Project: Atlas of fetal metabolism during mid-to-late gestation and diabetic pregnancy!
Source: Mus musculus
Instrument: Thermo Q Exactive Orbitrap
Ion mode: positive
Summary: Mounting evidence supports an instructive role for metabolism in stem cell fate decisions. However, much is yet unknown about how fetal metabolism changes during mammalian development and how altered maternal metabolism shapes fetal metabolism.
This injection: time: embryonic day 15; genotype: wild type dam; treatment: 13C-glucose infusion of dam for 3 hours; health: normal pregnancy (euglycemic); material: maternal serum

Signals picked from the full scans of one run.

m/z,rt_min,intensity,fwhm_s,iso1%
190.1433,22.69,8.1e3,390,-
127.1116,22.69,7.7e3,289,-
188.1641,22.69,6.8e3,51,-
290.2678,22.75,7.3e4,57,18
278.2104,22.75,5.1e4,54,-
212.0585,22.75,4.7e4,61,-
117.0698,22.75,4.6e4,30,-
122.0810,22.75,4.0e4,368,-
212.0141,22.75,4.0e4,17,-
415.2098,22.75,3.8e4,57,-
452.8789,22.75,3.1e4,65,-
284.1957,22.75,3.0e4,145,-
295.2368,22.75,2.4e4,20,-
258.2418,22.75,1.8e4,58,-
318.2990,22.75,1.6e4,54,-
288.2522,22.75,1.6e4,61,-
244.2261,22.75,1.5e4,58,-
212.1366,22.75,1.5e4,71,-
222.1483,22.75,1.4e4,54,-
267.2054,22.75,1.4e4,23,-
339.2628,22.75,1.4e4,17,-
315.2517,22.75,1.3e4,58,-
216.1952,22.75,1.3e4,27,-
353.2648,22.75,1.2e4,20,-
330.2161,22.75,1.2e4,54,-
423.2474,22.75,1.1e4,61,-
278.9020,22.75,1.1e4,40,-
258.2054,22.75,1.1e4,58,-
300.2885,22.75,1.1e4,54,-
262.2368,22.75,1.1e4,27,-
174.1484,22.75,1.1e4,68,-
293.2211,22.75,1.0e4,23,-
219.0983,22.75,1.0e4,20,-
220.9244,22.75,9.9e3,88,-
447.9111,22.75,9.8e3,14,-
428.2738,22.75,8.7e3,23,-
212.1110,22.75,8.2e3,187,-
161.0956,22.75,8.2e3,65,-
316.1869,22.75,7.7e3,47,-
249.1845,22.75,7.6e3,17,-
663.9659,22.75,7.5e3,30,-
129.0656,22.75,6.7e3,355,-
585.9886,22.75,6.6e3,41,-
119.0854,22.75,6.3e3,34,-
237.1953,22.80,1.1e5,58,15
432.2363,22.80,6.9e4,61,-
212.0620,22.80,5.3e4,20,-
256.2625,22.80,5.0e4,58,-
250.1793,22.80,4.4e4,58,-
214.0985,22.80,3.9e4,197,-
375.9359,22.80,3.7e4,92,-
212.1049,22.80,3.6e4,180,-
224.2001,22.80,3.6e4,58,-
200.2004,22.80,2.9e4,58,-
272.2574,22.80,2.5e4,58,-
213.0937,22.80,2.3e4,74,-
373.9437,22.80,2.3e4,92,-
545.9967,22.80,2.0e4,61,-
313.9820,22.80,1.8e4,78,-
212.0807,22.80,1.7e4,162,-
220.1688,22.80,1.6e4,27,-
406.2208,22.80,1.6e4,54,-
445.1632,22.80,1.1e4,57,-
218.9355,22.80,1.1e4,40,-
432.8847,22.80,1.1e4,44,-
126.0548,22.80,1.1e4,116,-
261.1586,22.80,1.0e4,61,-
203.0521,22.80,1.0e4,71,-
251.1746,22.80,9.5e3,51,-
381.2960,22.80,8.8e3,24,-
331.1720,22.80,8.5e3,20,-
316.2832,22.80,8.2e3,51,-
170.1536,22.80,7.8e3,37,-
223.1798,22.80,7.6e3,20,-
313.1888,22.80,7.4e3,51,-
204.1590,22.80,6.1e3,227,-
212.0860,22.86,3.8e4,162,-
169.1331,22.86,3.5e4,68,-
318.9376,22.86,1.8e4,61,-
311.9437,22.86,1.5e4,89,-
181.1329,22.86,1.1e4,23,-
275.9771,22.86,9.5e3,99,-
399.8894,22.86,9.4e3,68,-
257.2212,22.86,8.3e3,47,-
102.0131,22.86,7.4e3,341,-
144.0426,22.86,6.6e3,40,-
212.1752,22.91,5.2e4,20,-
220.1324,22.91,3.9e4,58,-
370.9806,22.91,2.7e4,78,-
221.0163,22.91,1.4e4,54,-
280.9826,22.91,9.6e3,98,-
299.2569,22.91,6.6e3,24,-
220.1769,22.91,6.2e3,117,-
274.2729,22.97,1.4e5,55,17
246.2419,22.97,9.1e4,24,16
212.1277,22.97,5.4e4,95,-
212.0107,22.97,4.4e4,47,-
218.2108,22.97,3.0e4,27,-
215.0155,22.97,1.4e4,105,-
395.9180,22.97,5.9e3,73,-
212.1080,23.02,1.1e4,180,-
433.3541,23.02,9.0e3,55,-
541.0416,23.02,8.7e3,78,-
144.0804,23.02,8.1e3,52,-
143.0392,23.08,1.6e5,354,-
136.0424,23.08,8.2e3,58,-
315.0785,23.14,2.4e4,59,-
240.0471,23.14,9.9e3,130,-
401.8856,23.14,6.5e3,70,-
216.1589,23.14,6.0e3,27,-
171.0883,23.19,8.3e3,30,-
382.1989,23.25,1.4e4,44,-
614.5688,23.25,5.6e3,63,-
315.1571,23.36,3.8e4,47,-
308.0897,23.36,1.1e4,37,-
168.1378,23.36,9.0e3,211,-
171.1200,23.36,7.2e3,127,-
296.2572,23.42,3.3e4,41,-
433.2399,23.42,1.9e4,58,-
332.2781,23.42,1.7e4,58,-
310.2362,23.42,1.2e4,44,-
616.1740,23.42,1.1e4,66,-
212.1151,23.42,9.4e3,35,-
256.2260,23.42,7.2e3,38,-
294.2053,23.42,6.8e3,20,-
104.0824,23.42,6.3e3,24,-
179.1173,23.42,6.2e3,141,-
392.9582,23.42,5.5e3,131,-
228.1951,23.48,1.6e5,61,13
249.1952,23.48,7.5e4,54,17
238.1793,23.48,5.2e4,58,-
202.1221,23.48,3.0e4,21,-
210.1849,23.48,2.7e4,54,-
172.1691,23.48,2.7e4,58,-
338.3403,23.48,2.5e4,54,-
225.1952,23.48,1.6e4,58,-
200.1639,23.48,1.5e4,61,-
214.1794,23.48,1.5e4,61,-
184.1690,23.48,1.4e4,69,-
214.2160,23.48,1.1e4,47,-
226.1585,23.48,1.0e4,51,-
162.0909,23.48,9.1e3,58,-
236.2001,23.48,9.0e3,20,-
159.1487,23.48,8.8e3,280,-
230.1168,23.48,8.7e3,44,-
223.1684,23.48,7.5e3,81,-
154.1221,23.48,7.0e3,53,-
170.1535,23.48,6.8e3,35,-
89.0712,23.48,6.6e3,32,-
188.1640,23.48,6.5e3,21,-
397.9140,23.48,5.6e3,46,-
321.9123,23.48,5.1e3,103,-
122.0599,23.53,4.2e4,32,-
219.1485,23.53,8.4e3,60,-
171.0889,23.53,5.8e3,46,-
298.3456,23.59,4.7e3,29,-
293.0964,23.59,4.1e3,25,-
242.2831,23.65,1.8e4,53,-
137.0957,23.65,4.3e3,104,-
642.5999,23.65,3.7e3,14,-
157.1331,23.71,3.9e3,96,-
111.0805,23.71,3.8e3,50,-
214.2520,23.77,1.5e4,53,-
500.8878,23.77,4.7e3,78,-
150.1201,23.77,3.5e3,57,-
212.1737,23.83,1.9e4,29,-
270.3143,23.83,5.6e3,32,-
117.0909,23.83,3.4e3,21,-
147.0760,23.89,1.3e4,161,-
78.9561,23.89,4.1e3,82,-
495.9325,23.95,4.3e3,61,-
347.0154,23.95,4.2e3,57,-
416.8595,23.95,3.8e3,18,-
346.0301,24.01,3.1e3,21,-
194.9967,24.07,5.2e3,160,-
872.7664,24.07,5.1e3,53,72
129.0656,24.07,3.7e3,25,-
346.0187,24.12,6.1e3,89,-
876.7949,24.12,4.5e3,75,-
874.7813,24.19,6.7e3,121,67
171.1733,24.24,6.5e3,43,-
346.0078,24.30,5.6e3,89,-
424.3610,24.30,3.9e3,68,-
199.1322,24.30,3.3e3,25,-
212.0094,24.37,9.1e3,32,-
212.1157,24.37,6.1e3,39,-
518.8982,24.37,3.7e3,78,-
138.0909,24.43,4.0e3,46,-
388.3402,24.43,3.9e3,57,-
212.0802,24.48,6.0e3,32,-
188.0912,24.48,3.7e3,61,-
188.1638,24.48,3.2e3,36,-
258.2780,24.54,4.7e3,61,-
239.2360,24.54,4.3e3,29,-
280.1531,24.54,3.4e3,21,-
225.1835,24.60,3.4e3,86,-
152.0701,24.72,3.5e3,85,-
444.8922,24.78,4.1e3,100,-
319.1650,24.78,3.9e3,68,-
257.2209,24.78,3.7e3,54,-
218.1093,24.78,3.3e3,18,-
148.0963,24.78,3.2e3,25,-
371.3140,24.84,4.1e3,68,-
366.9156,24.84,3.6e3,47,-
265.1652,24.90,4.1e3,96,-
138.0545,24.90,3.8e3,104,-
241.2153,24.90,3.6e3,57,-
468.3873,24.90,3.5e3,54,-
257.2657,24.96,3.9e3,39,-
199.1069,25.02,3.7e3,32,-
208.1618,25.02,3.7e3,114,-
230.2469,25.08,4.2e4,71,15
241.1437,25.08,4.1e3,95,-
212.1156,25.14,8.4e3,81,-
170.1535,25.14,4.1e3,79,-
159.0646,25.14,3.2e3,32,-
211.1432,25.20,4.9e3,211,-
111.0805,25.20,4.4e3,120,-
242.1741,25.20,4.0e3,75,-
117.0909,25.20,3.8e3,46,-
150.0756,25.20,3.7e3,107,-
196.1325,25.20,3.6e3,35,-
344.0329,25.20,3.5e3,32,-
304.2985,25.26,8.7e3,67,-
299.2568,25.26,4.2e3,142,-
161.1167,25.26,3.8e3,64,-
241.1784,25.26,3.6e3,21,-
212.1109,25.32,5.2e3,67,-
209.1528,25.32,4.4e3,239,-
136.1045,25.32,3.9e3,117,-
139.0861,25.32,3.5e3,42,-
536.1629,25.44,4.2e3,180,-
212.0587,25.50,2.1e4,14,-
202.2158,25.50,1.7e4,60,-
212.1782,25.55,2.6e4,42,-
171.1733,25.55,1.1e4,39,-
500.8877,25.55,3.9e3,32,-
201.1478,25.55,3.9e3,21,-
346.0295,25.55,3.8e3,28,-
212.1350,25.61,6.0e3,14,-
228.2676,25.61,5.5e3,142,-
127.1115,25.61,4.6e3,149,-
526.4291,25.61,4.5e3,46,-
316.2830,25.61,4.4e3,60,-
371.3138,25.61,4.2e3,28,-
257.2208,25.61,4.2e3,32,-
154.1221,25.61,3.8e3,60,-
208.1540,25.67,4.6e3,149,-
89.0712,25.67,3.9e3,71,-
195.1372,25.67,3.7e3,24,-
424.3612,25.78,4.5e3,94,-
226.1217,25.78,4.4e3,28,-
258.2052,25.78,3.7e3,32,-
171.1199,25.84,6.7e3,53,-
219.1946,25.84,4.4e3,81,-
225.1836,25.84,4.0e3,73,-
408.3665,25.84,3.9e3,53,-
212.0136,25.90,2.7e4,42,-
167.0811,25.90,4.4e3,77,-
268.1531,25.90,4.3e3,197,-
168.0958,25.90,4.3e3,139,-
247.2256,25.90,4.0e3,45,-
239.0987,25.90,3.6e3,25,-
215.1381,25.90,3.6e3,52,-
409.2428,25.96,5.7e3,211,-
243.1944,25.96,4.3e3,156,-
194.1535,25.96,4.1e3,98,-
214.2159,26.02,4.4e3,38,-
187.2243,26.02,4.2e3,35,-
324.1426,26.02,4.0e3,99,-
390.9622,26.02,3.9e3,52,-
179.1060,26.02,3.8e3,138,-
538.0101,26.08,4.6e3,118,-
309.3250,26.08,4.4e3,67,-
136.0423,26.08,3.7e3,70,-
214.2520,26.14,5.0e3,81,-
200.2365,26.19,5.5e3,148,-
141.0654,26.19,4.4e3,211,-
150.0756,26.19,4.2e3,42,-
204.0857,26.25,3.5e3,24,-
158.1898,26.31,2.5e4,132,-
170.1537,26.31,5.0e3,49,-
174.1847,26.31,4.9e3,28,-
138.0909,26.31,4.9e3,142,-
161.1167,26.31,4.4e3,62,-
138.0545,26.31,4.3e3,90,-
224.0906,26.31,4.1e3,38,-
370.1845,26.37,5.2e3,84,-
468.3875,26.37,4.1e3,70,-
288.1945,26.37,3.8e3,17,-
150.1201,26.42,4.7e3,161,-
212.0520,26.48,8.2e3,81,-
143.0698,26.48,4.2e3,211,-
186.2210,26.54,3.0e4,204,-
316.2831,26.54,5.1e3,41,-
258.2052,26.54,4.3e3,31,-
433.0402,26.54,3.9e3,17,-
231.1582,26.54,3.6e3,28,-
171.1194,26.60,6.8e3,45,-
134.0806,26.60,4.9e3,108,-
140.0701,26.60,4.6e3,190,-
136.1045,26.60,4.0e3,48,-
91.0545,26.66,6.7e3,125,-
170.0808,26.66,4.6e3,38,-
382.0389,26.66,4.0e3,45,-
212.0115,26.72,4.1e4,34,-
500.8877,26.72,3.9e3,38,-
142.9477,26.72,3.8e3,24,-
188.1640,26.77,3.7e3,34,-
570.4548,26.83,4.5e3,21,-
223.1683,26.83,4.3e3,20,-
327.0764,26.88,5.3e3,129,-
239.2361,26.88,4.9e3,17,-
408.3665,26.88,3.9e3,21,-
171.1200,26.94,7.0e3,55,-
212.0679,26.94,5.0e3,48,-
118.1203,27.06,5.0e3,17,-
155.0810,27.06,4.2e3,118,-
205.1428,27.06,3.7e3,28,-
171.1732,27.12,1.2e4,35,-
153.0502,27.12,3.8e3,31,-
219.1947,27.18,4.8e3,38,-
212.1207,27.18,4.8e3,31,-
208.1541,27.18,4.7e3,52,-
171.1062,27.23,6.6e3,24,-
239.0400,27.23,4.2e3,24,-
245.2098,27.23,3.9e3,35,-
444.8922,27.29,4.1e3,41,-
234.0370,27.40,4.2e3,24,-
338.3402,27.58,4.3e3,24,-
137.0957,27.58,4.0e3,49,-
223.1683,27.64,4.6e3,14,-
89.0712,27.64,3.9e3,100,-
